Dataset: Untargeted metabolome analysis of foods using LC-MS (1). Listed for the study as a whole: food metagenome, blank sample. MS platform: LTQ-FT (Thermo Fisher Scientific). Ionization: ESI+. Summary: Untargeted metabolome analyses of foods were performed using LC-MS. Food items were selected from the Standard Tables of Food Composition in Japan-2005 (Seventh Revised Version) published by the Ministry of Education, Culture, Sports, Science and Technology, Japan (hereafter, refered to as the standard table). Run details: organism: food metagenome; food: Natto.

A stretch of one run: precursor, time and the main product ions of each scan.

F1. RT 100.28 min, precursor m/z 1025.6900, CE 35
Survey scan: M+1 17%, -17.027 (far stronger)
strong (>30%): 700.4706 701.5201 702.4467 1007.5859
medium (5-30%): 456.1819 457.3064 568.4105 569.2747 570.3003 683.4843 684.3921 866.6080 893.7983 894.5763 910.5665 911.4525 912.6622 1006.8965

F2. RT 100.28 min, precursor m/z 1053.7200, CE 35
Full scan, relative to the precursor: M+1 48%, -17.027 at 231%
strong (>30%): 695.4138 717.5275 905.6013 1036.6630
medium (5-30%): 588.5427 677.2955 685.4739 686.9579 699.4144 711.1819 725.9614 730.6148 790.4995 871.2313 886.7644 922.8464 923.6710 941.7759

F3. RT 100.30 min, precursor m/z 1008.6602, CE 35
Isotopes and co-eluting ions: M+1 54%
strong (>30%): 685.4506 990.5542
medium (5-30%): 441.2728 550.3022 554.4434 568.3849 649.4327 667.4775 671.5402 764.3890 780.5184 849.4626 877.5032 895.5737
weak (<5%): 455.3766 631.1581 859.3260 980.7467

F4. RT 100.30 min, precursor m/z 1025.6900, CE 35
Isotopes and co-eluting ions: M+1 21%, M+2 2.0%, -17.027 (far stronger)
strong (>30%): 570.3213 701.5456 702.5517 912.4763 1007.5579
medium (5-30%): 457.3874 551.2529 569.3488 683.4493 684.3118 699.2225 700.5070 780.2197 866.6108 893.6644 894.4978 910.7678 989.3591

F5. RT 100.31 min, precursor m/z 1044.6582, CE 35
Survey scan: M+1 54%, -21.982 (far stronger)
strong (>30%): 721.5040 800.5179 931.6537
medium (5-30%): 405.3455 477.3628 608.5087 728.6665 818.5836 972.7539 1016.6931 1026.6985
weak (<5%): 495.3239 657.5435 703.5537 901.7014 913.5688 946.7118 1000.8032

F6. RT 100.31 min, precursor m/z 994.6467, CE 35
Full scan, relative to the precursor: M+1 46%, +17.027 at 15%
strong (>30%): 643.4298 671.4394 863.3950 976.5262 977.6714
medium (5-30%): 441.2207 536.2411 554.2551 568.2052 644.4120 657.3648 667.3828 672.4890 766.7394 835.3317 836.4745 864.4954 895.4309

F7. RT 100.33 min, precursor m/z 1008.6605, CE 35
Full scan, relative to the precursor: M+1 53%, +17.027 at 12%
strong (>30%): 685.5235 990.6079
medium (5-30%): 423.2159 441.2950 455.3354 550.3427 554.3221 568.3545 582.4185 649.4186 667.5026 671.5186 764.4285 780.4398 849.4504 877.4570 895.5189 980.4695

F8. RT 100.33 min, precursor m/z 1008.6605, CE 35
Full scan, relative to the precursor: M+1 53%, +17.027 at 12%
strong (>30%): 671.4297 685.4318 877.4557 990.5526
medium (5-30%): 441.2946 554.3523 568.3132 649.3335 667.4022 672.5415 686.4073 764.3801 780.4462 849.4204 850.4978 878.5247 895.5264 991.5874

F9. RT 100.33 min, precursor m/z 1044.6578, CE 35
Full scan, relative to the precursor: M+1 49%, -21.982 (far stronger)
strong (>30%): 721.5252 800.5485 931.6522
medium (5-30%): 405.3940 477.3969 608.4512 728.6098 818.5366 946.6791 972.7219 1016.7439 1026.6733
weak (<5%): 495.3578 590.4840 657.4823 702.4906 703.4886 801.5664

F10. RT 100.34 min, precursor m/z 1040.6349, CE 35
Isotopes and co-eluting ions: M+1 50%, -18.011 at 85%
strong (>30%): 703.4441 927.5743 1022.6650
medium (5-30%): 441.3892 459.1757 487.2019 572.1318 582.1675 600.3419 681.2173 685.4225 699.3807 796.3822 812.6217 881.3425 909.1443 909.8285 1021.6436

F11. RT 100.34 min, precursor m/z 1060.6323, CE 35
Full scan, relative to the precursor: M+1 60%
strong (>30%): 737.5098 816.4445 947.6946
medium (5-30%): 493.3371 624.4388 708.5157 744.5880 946.6666 962.7744 988.7700 1032.6980 1042.7288
weak (<5%): 707.5253 719.5954 834.6702 917.7859 1031.9708 1041.9023

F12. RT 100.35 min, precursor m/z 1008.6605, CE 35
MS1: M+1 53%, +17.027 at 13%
strong (>30%): 671.4055 685.4326 686.4667 990.5471 991.5570
medium (5-30%): 427.3623 441.2548 554.3571 568.4235 667.3484 672.4819 781.4991 849.4244 850.5203 877.5624 878.5962 895.6064 896.5458

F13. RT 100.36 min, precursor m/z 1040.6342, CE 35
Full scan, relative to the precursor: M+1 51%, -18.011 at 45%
strong (>30%): 703.4083 1022.4690
medium (5-30%): 459.2973 469.3055 554.3083 572.3731 582.3557 600.2997 681.1840 685.3811 699.3107 796.4985 812.4354 881.4685 891.6927 909.4900 927.4010
weak (<5%): 356.3387

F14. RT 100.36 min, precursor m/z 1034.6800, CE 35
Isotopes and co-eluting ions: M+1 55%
strong (>30%): 685.5006 1016.5481
medium (5-30%): 441.2497 481.2839 554.4120 594.2969 667.5728 675.2803 693.5565 788.3777 790.5187 804.5947 806.3196 875.6582 885.2722 903.4933 921.6675
weak (<5%): 459.3240

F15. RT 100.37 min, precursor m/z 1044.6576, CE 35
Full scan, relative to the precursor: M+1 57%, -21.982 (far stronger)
strong (>30%): 721.5326 800.5522 931.6356
medium (5-30%): 477.3987 608.4790 657.6224 728.6269 801.5516 818.5499 972.7744 1016.7139 1026.7881
weak (<5%): 702.6366 703.7180 901.7920 946.7161 956.8152 1000.9039

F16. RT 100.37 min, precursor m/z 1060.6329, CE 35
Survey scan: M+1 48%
strong (>30%): 737.6094 816.4988 947.5176
medium (5-30%): 493.3664 624.3395 708.6609 744.6075 815.6166 988.6653 1032.0149 1032.8046 1042.5679
weak (<5%): 718.6765 719.4980 917.6404 945.8826 962.8560 972.7365

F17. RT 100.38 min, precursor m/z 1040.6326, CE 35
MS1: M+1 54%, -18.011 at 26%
strong (>30%): 703.3815 1022.5319
medium (5-30%): 459.3312 554.1224 572.3032 582.4122 600.2001 681.4371 685.4752 699.2899 796.3226 812.4482 881.4326 891.4069 909.5969 927.3284 1012.5226 1021.9146

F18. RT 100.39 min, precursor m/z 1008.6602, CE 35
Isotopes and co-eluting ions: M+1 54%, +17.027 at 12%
strong (>30%): 671.4866 672.4534 685.3928 686.4564 878.5699 896.4688 990.6189 991.6060
medium (5-30%): 441.2122 455.3196 667.4816 668.4711 780.4242 781.5378 849.4197 850.4463 877.3859 895.4406

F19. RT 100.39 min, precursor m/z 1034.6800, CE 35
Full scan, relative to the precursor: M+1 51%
strong (>30%): 685.4748 1016.5730
medium (5-30%): 441.2301 481.1930 554.4202 576.2934 594.3651 667.3425 693.3859 707.4673 790.1893 804.5924 806.5728 875.4467 903.4775 921.4918
weak (<5%): 820.7836 885.5864

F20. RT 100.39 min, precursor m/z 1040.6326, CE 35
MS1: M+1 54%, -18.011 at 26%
strong (>30%): 703.4221 704.4017 1022.5793 1023.6602
medium (5-30%): 459.3427 469.1949 554.2750 572.2961 582.3136 600.1581 601.2706 681.4410 685.3922 699.4111 909.5267 910.4680 927.4526 928.5830

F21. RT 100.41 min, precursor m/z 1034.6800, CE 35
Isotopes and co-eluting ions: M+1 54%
strong (>30%): 685.5120 1016.6750
medium (5-30%): 441.3441 536.1625 554.4053 576.2363 594.3379 667.4299 675.3726 693.4203 790.3563 806.5791 875.3378 903.4532 921.5178 1016.0675
weak (<5%): 481.2700 804.4365

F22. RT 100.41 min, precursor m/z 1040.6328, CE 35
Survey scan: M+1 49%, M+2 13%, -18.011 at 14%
strong (>30%): 703.3994 704.5421 1022.5626 1023.6632
medium (5-30%): 441.1375 469.1415 554.2283 572.2218 582.2979 600.3104 681.2624 685.3976 699.2852 812.4731 882.4624 909.3618 927.4305 928.4736

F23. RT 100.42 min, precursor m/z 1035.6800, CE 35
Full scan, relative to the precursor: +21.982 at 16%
strong (>30%): 685.4299 686.4737 904.5878 922.5627 1017.6614
medium (5-30%): 441.2076 594.2679 595.4232 693.3910 694.3143 791.5913 807.4111 875.3099 876.4884 903.5685 920.7351 921.5781 1016.8490

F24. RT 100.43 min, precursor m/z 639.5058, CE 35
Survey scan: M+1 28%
strong (>30%): 440.3017 454.2195
medium (5-30%): 412.2164 426.2544 621.3875
weak (<5%): 341.3245 371.4073 407.2097 468.3367 611.5132

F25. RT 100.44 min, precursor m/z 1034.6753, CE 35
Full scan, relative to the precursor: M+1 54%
strong (>30%): 685.4316 686.4275 1016.5393 1017.6396
medium (5-30%): 441.3495 554.3322 576.3074 594.2331 595.1577 667.4576 693.1683 806.6227 875.5056 876.5239 903.5830 904.5177 921.5632 922.6049

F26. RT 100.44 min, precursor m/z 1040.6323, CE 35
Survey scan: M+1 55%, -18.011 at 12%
strong (>30%): 703.4944 704.5020 1023.4038
medium (5-30%): 459.2111 572.4384 582.3153 685.4584 686.4025 700.3584 797.0065 813.6409 881.3564 909.5822 910.5439 927.5255 928.4030 1013.5178 1022.3276

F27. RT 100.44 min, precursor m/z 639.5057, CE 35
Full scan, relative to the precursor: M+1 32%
strong (>30%): 440.3812 454.3487
medium (5-30%): 412.3392 426.3284 621.4185
weak (<5%): 389.4137 407.1553 468.3733

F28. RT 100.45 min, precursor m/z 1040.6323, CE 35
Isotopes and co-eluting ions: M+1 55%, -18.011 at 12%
strong (>30%): 703.4252 704.4711 705.5345 1023.6549 1024.5599
medium (5-30%): 682.1897 686.6937 689.4352 700.4963 798.3689 814.4696 815.4459 864.3627 910.5342 911.4943 927.5225 928.4807 929.5449

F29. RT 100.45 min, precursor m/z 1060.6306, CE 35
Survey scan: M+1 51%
strong (>30%): 737.4973 815.9094 816.5859 947.6798
medium (5-30%): 493.3311 624.4496 707.5469 708.6667 709.6201 744.4492 814.7250 946.9087 988.6238 1032.7561 1042.7808
weak (<5%): 673.5204 945.6300 972.7352

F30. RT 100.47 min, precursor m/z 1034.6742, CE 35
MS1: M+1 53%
strong (>30%): 685.4396 1016.6360
medium (5-30%): 441.2883 554.2971 594.3129 667.5103 675.3343 686.4966 693.3311 790.1604 806.5436 875.4408 876.4077 903.5238 904.4508 921.5898 922.5300 1017.6791

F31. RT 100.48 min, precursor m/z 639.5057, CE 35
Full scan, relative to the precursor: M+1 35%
strong (>30%): 440.2599 454.3083 621.3953
medium (5-30%): 371.2774 389.2936 412.2861 426.3672 468.2883 611.5869
weak (<5%): 311.2940 355.3029 369.3197 398.3502 406.8960 508.9837 589.3928 603.3577 622.1041

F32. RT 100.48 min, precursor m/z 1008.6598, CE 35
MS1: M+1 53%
strong (>30%): 686.3205 687.3667 992.6484
medium (5-30%): 510.1189 650.6033 654.5428 668.4717 669.3042 671.5408 672.6589 673.4513 861.5944 878.7273 879.5210 893.7462 896.8926 897.7507 964.7268

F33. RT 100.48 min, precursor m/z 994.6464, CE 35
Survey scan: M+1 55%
strong (>30%): 671.4012 863.4214 976.5813 977.6492
medium (5-30%): 441.3428 554.3708 643.4589 653.3687 657.3883 667.3751 672.4288 685.5063 835.4351 836.5331 864.4454 881.4258 895.5287 896.6281

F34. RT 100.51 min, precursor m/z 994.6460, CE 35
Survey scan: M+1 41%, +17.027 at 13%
strong (>30%): 671.3722 863.5591 976.6934
medium (5-30%): 441.4185 536.3271 554.3402 568.2990 643.5227 653.3325 657.4913 667.3817 685.5003 750.3972 766.3993 835.5195 881.6462 895.5411 958.6228

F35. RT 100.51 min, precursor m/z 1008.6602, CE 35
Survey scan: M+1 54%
strong (>30%): 686.3898 992.6238
medium (5-30%): 540.4567 569.4855 583.2294 671.5008 672.6018 673.5088 683.4751 685.4943 687.5425 780.6278 782.4994 851.5908 893.5525 897.3358 982.4814 991.5985

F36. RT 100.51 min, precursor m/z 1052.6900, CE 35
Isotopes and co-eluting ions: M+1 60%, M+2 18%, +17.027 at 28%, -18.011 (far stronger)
strong (>30%): 711.5350 824.5723 937.7002 1034.6399
medium (5-30%): 342.1319 370.1424 485.2174 580.2856 586.3718 598.2679 665.4928 683.6049 685.4828 687.3699 693.3403 701.4839 921.5249 1024.2749

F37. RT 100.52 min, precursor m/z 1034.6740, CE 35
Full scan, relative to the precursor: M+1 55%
strong (>30%): 685.5095 686.4658 687.5000 905.1544 1018.5251
medium (5-30%): 554.7112 595.6624 693.5292 790.6249 792.3871 808.5439 876.9933 877.6057 905.7781 921.5962 923.3888 1000.6268 1017.7676

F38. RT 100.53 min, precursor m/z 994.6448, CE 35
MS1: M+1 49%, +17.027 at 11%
strong (>30%): 671.3821 976.5146
medium (5-30%): 427.3682 441.3540 536.1810 554.3148 568.2383 643.3729 653.2819 657.4802 667.3198 685.4318 764.4880 766.4911 835.5347 863.5383 881.5662 895.4761

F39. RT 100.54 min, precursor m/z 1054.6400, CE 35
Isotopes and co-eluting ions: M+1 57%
strong (>30%): 703.3699 923.5873 1036.6614
medium (5-30%): 441.3343 483.3829 572.3358 596.3279 677.4429 685.3677 695.4456 717.4080 792.3090 825.7363 826.6212 895.3323 905.6824 922.8567 1035.9373

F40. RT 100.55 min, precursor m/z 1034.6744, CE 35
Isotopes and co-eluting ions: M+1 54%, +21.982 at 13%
strong (>30%): 685.5005 686.4281 687.5814 923.6084 1018.5399
medium (5-30%): 554.3135 595.3115 695.5024 807.6304 808.3192 808.9214 876.7002 877.5775 904.9177 905.6749 937.3885 1008.6418 1017.5997

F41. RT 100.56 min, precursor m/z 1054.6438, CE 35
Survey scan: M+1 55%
strong (>30%): 703.4443 923.4089 1036.6027
medium (5-30%): 441.3019 596.2440 614.3403 677.3643 685.5140 695.3446 717.3689 825.6549 826.5205 895.5465 905.4976 941.4504 1035.7854
weak (<5%): 554.4033 578.3141

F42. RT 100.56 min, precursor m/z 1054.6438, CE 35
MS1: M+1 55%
strong (>30%): 703.3717 704.4635 923.4584 1036.6105 1037.6947
medium (5-30%): 441.3547 508.1759 596.3242 614.3263 677.2682 685.5773 695.3948 826.5474 895.3167 896.5046 905.3807 924.4906 1027.6952

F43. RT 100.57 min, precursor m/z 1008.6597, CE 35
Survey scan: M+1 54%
strong (>30%): 671.4494 672.5249 673.4792 686.2043 687.4642 897.5536 991.7971 992.6873
medium (5-30%): 441.3118 455.9852 569.3756 683.5072 782.7131 850.1019 878.8079 893.6509 896.7375 911.4734

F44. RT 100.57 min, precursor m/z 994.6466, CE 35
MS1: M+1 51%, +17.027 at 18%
strong (>30%): 671.4290 976.6085
medium (5-30%): 441.2002 522.3694 554.2543 635.4819 653.4801 657.3849 667.5150 766.4523 835.4966 863.4143 881.4285 895.4849 966.5203
weak (<5%): 455.2089 568.2659 643.4626

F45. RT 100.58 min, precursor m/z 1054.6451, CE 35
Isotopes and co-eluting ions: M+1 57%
strong (>30%): 703.4116 923.5959 1036.6680
medium (5-30%): 441.3493 554.3461 572.2882 578.3396 596.3385 677.4250 685.5863 695.4686 717.5001 825.7457 826.5381 895.4458 905.5342 1026.5513 1035.9261

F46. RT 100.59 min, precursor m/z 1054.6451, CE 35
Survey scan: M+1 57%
strong (>30%): 703.3938 704.3984 924.5042 1036.6328 1037.6694
medium (5-30%): 441.2500 554.2758 572.3097 596.3781 614.4174 695.2899 792.4362 826.5448 827.6501 895.6268 896.5388 906.3889 923.6277

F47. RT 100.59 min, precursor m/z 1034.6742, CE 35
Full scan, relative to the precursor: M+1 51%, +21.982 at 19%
strong (>30%): 685.4257 686.4763 687.4824 905.5640 1018.5533
medium (5-30%): 441.4474 594.4324 595.2432 596.4691 658.4287 667.5534 694.5544 792.4641 808.5861 877.5149 904.3859 923.5272 1017.6567

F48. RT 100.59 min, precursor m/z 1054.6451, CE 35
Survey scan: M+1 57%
strong (>30%): 703.4387 704.4221 705.4253 707.6357 812.4551 924.4630 925.5078 943.7313 1037.5599 1038.5928
medium (5-30%): 463.3294 594.5052 686.5065 896.3815 897.4124 906.5941 984.8689 1028.6846

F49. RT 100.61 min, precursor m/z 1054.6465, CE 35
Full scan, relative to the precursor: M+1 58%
strong (>30%): 703.4552 704.5107 923.4843 924.5345 1036.6313 1037.6150
medium (5-30%): 441.1693 572.2789 596.3040 685.4623 695.3845 696.4858 793.5452 827.4222 895.3323 896.5281 906.4537 1019.5995

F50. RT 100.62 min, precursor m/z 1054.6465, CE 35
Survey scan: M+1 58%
strong (>30%): 703.4058 704.4677 705.5110 707.5504 812.5135 925.5000 943.6210 1037.6084 1038.6241
medium (5-30%): 441.1599 463.4080 594.5461 896.4520 897.4153 923.6880 924.5530 984.7218 1028.7587

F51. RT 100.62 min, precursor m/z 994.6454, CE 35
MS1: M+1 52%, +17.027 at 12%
strong (>30%): 671.4406 672.5430 976.5518
medium (5-30%): 441.2723 540.4872 554.2793 653.5009 657.3834 667.3928 766.5234 835.4045 836.5100 863.4457 881.4733 882.4899 895.5092 896.6064 977.5115

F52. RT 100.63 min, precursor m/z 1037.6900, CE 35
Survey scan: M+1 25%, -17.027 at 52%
strong (>30%): 677.3616 685.4804 686.4457 687.4913 905.4126 906.4950 923.7363 1018.7125 1019.6708
medium (5-30%): 556.4487 578.4572 594.3208 596.2909 597.3903 695.6595 924.4597 1001.6162 1009.7891

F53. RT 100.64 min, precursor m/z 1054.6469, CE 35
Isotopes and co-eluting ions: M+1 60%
strong (>30%): 703.4750 704.4789 705.4984 707.5265 812.5621 925.5508 1037.4016 1038.6272
medium (5-30%): 441.1895 463.4501 594.4957 615.3036 740.6477 923.5841 924.5636 943.6300 984.7869 1028.7644

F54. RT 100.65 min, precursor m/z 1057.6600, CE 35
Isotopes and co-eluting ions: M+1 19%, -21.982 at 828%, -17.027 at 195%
strong (>30%): 704.4785 705.4772 706.4662 707.6488 812.6146 813.6467 926.6439 943.6082 958.6212 1029.7574 1038.8860 1039.6553
medium (5-30%): 464.3311 708.5864 925.4186 944.6227 984.8982 985.7727

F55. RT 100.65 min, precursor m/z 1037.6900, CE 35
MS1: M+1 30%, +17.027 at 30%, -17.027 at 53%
strong (>30%): 686.4965 687.6162 1019.6672
medium (5-30%): 555.0544 578.7562 596.2816 668.1926 685.6466 688.5354 695.4824 710.4730 793.4569 809.4723 877.4940 878.5432 904.6639 905.7786 1018.6139

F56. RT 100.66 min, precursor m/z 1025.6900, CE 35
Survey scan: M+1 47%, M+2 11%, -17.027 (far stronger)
strong (>30%): 669.7039 697.1245 700.5544 702.5801 770.0129 819.3704 879.7748 894.7194 904.7324 1007.7339
medium (5-30%): 456.1629 479.4113 664.1719 664.8320 684.5671 699.5533 893.8502 912.6561

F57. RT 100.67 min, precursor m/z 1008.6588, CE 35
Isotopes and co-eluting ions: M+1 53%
strong (>30%): 671.4976 685.5044 990.6693
medium (5-30%): 441.2643 455.3275 554.4659 568.2460 657.5120 667.4327 681.4156 780.6096 794.4799 849.3905 863.4729 877.5485 891.5619 895.4021 909.5815

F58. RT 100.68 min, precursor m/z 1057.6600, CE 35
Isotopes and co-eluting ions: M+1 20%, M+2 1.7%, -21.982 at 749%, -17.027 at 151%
strong (>30%): 704.5353 705.4337 707.5247 708.5737 812.5684 813.6464 925.5336 943.5399 944.6235 1038.4834 1039.5769
medium (5-30%): 463.2715 703.5049 706.4058 926.4828 984.8966 1028.6329 1029.7422

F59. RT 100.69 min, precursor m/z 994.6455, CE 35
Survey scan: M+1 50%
strong (>30%): 671.5172 672.5287 673.4393 977.5918 978.5464
medium (5-30%): 442.3140 509.1735 541.4064 555.2892 654.4103 668.4731 767.4519 836.4753 864.4562 865.5437 882.1779 883.1597 896.4310

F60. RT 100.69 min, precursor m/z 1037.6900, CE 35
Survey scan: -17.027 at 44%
strong (>30%): 685.4834 686.3929 687.4835 688.4662 878.2540 1019.7708
medium (5-30%): 442.2947 556.2941 579.3112 594.5529 595.3503 694.5118 695.4333 906.6389 922.3795 923.9364 924.8290 1001.6814

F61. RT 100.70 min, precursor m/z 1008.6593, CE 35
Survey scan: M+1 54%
strong (>30%): 671.4703 685.5139 895.5260 990.5679
medium (5-30%): 441.2928 455.3241 554.3925 568.3749 649.4022 657.4734 667.4609 681.3312 764.5360 780.4401 849.3113 877.4264 891.5668 980.6373

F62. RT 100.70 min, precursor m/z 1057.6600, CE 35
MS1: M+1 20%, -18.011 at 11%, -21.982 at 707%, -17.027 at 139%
strong (>30%): 463.3322 704.5068 705.4003 706.3740 707.5862 708.5288 812.6246 813.5942 943.6572 944.7340 1039.7346
medium (5-30%): 594.5338 811.9397 898.4843 924.5122 925.4573 926.5775 985.6064

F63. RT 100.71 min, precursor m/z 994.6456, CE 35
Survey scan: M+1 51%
strong (>30%): 671.4147 672.4496 977.6462
medium (5-30%): 441.2853 569.3129 653.4702 654.4529 658.4668 668.3922 673.5542 767.5506 836.4275 864.5554 878.5085 882.6050 895.9120 896.5967 978.6193

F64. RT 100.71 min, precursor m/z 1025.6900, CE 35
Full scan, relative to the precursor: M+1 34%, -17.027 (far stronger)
strong (>30%): 646.3165 686.4078 688.3705 700.4430 701.4921 702.6366 796.4818 853.9589 894.7587 1007.5807
medium (5-30%): 569.2208 645.0273 680.4677 683.8895 770.8485 826.7751 880.6823 893.6807

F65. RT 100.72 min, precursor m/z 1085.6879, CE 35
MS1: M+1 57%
strong (>30%): 365.0652 482.3756 623.5059 701.9775 720.6830 742.5648 770.7300 772.0990 801.5446 842.5905 859.9598 863.7942 911.4587 1021.6674 1067.1348 1068.3271
medium (5-30%): 774.0383 963.3712

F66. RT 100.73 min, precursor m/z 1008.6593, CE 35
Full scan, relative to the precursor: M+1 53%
strong (>30%): 685.5195 990.5428
medium (5-30%): 441.3519 455.2722 536.3444 554.4691 568.3302 649.3690 657.4969 667.3622 671.5209 764.4982 780.5293 849.4536 877.4695 895.5945 972.5945 980.6196

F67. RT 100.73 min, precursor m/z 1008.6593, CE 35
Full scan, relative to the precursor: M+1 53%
strong (>30%): 685.4482 990.5853
medium (5-30%): 441.2308 455.2373 554.3196 568.2839 649.2905 657.4601 667.3566 671.5535 686.3729 764.2922 780.5150 849.4625 877.4214 895.5334 896.5314 991.5728

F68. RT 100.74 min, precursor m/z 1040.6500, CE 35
strong (>30%): 689.4064 703.4252 1022.6898
medium (5-30%): 441.3848 554.1394 582.3457 586.5819 596.2557 600.4480 671.4795 713.4630 812.4822 908.9862 909.6688 925.6285 927.6163 1012.5142 1021.9888

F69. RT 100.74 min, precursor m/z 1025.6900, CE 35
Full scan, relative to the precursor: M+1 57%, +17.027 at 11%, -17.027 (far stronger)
strong (>30%): 471.3736 686.4362 687.3915 688.5504 1006.3004 1007.7236
medium (5-30%): 439.1151 443.2534 584.2905 585.2460 684.5096 685.6308 848.1249 866.4247 894.4924 910.5934 912.4167 997.6725

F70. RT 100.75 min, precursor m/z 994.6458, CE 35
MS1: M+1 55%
strong (>30%): 671.5178 672.4807 977.5674
medium (5-30%): 555.3095 569.3925 654.5580 658.4414 668.3619 673.5488 765.3824 767.5170 836.1121 836.8026 864.5043 865.5510 882.6288 896.5255 978.5853

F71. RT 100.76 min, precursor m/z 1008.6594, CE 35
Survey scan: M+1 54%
strong (>30%): 667.4450 685.4189 686.4022 878.4993 990.5524 991.5718
medium (5-30%): 441.3400 568.2296 569.3685 657.5278 668.5801 671.4177 780.4086 781.5293 850.4485 877.4753 895.6453 896.5173

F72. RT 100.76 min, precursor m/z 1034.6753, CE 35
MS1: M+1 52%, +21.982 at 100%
strong (>30%): 685.5010 921.5376 1016.6165
medium (5-30%): 441.3350 463.2879 554.3109 576.3221 667.5099 675.4983 693.3624 707.3454 790.4200 804.5411 806.5337 875.4136 903.5314 1006.6836 1015.9509

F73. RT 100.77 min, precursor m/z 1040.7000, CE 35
strong (>30%): 689.4125 703.5223 812.4634 1022.5498
medium (5-30%): 554.3976 572.4155 582.3088 600.3220 671.3423 685.4781 699.4921 881.2997 891.5023 909.5353 927.2631 941.3221 994.4187 1012.5651

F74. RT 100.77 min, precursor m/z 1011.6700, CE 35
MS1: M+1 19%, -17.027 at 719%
strong (>30%): 686.5776 687.4883 688.5662 898.5973 992.8308 993.6274
medium (5-30%): 569.3304 570.3740 668.4134 669.4343 670.6368 685.7251 783.5221 851.5024 852.5825 879.4535 880.5227 897.5964
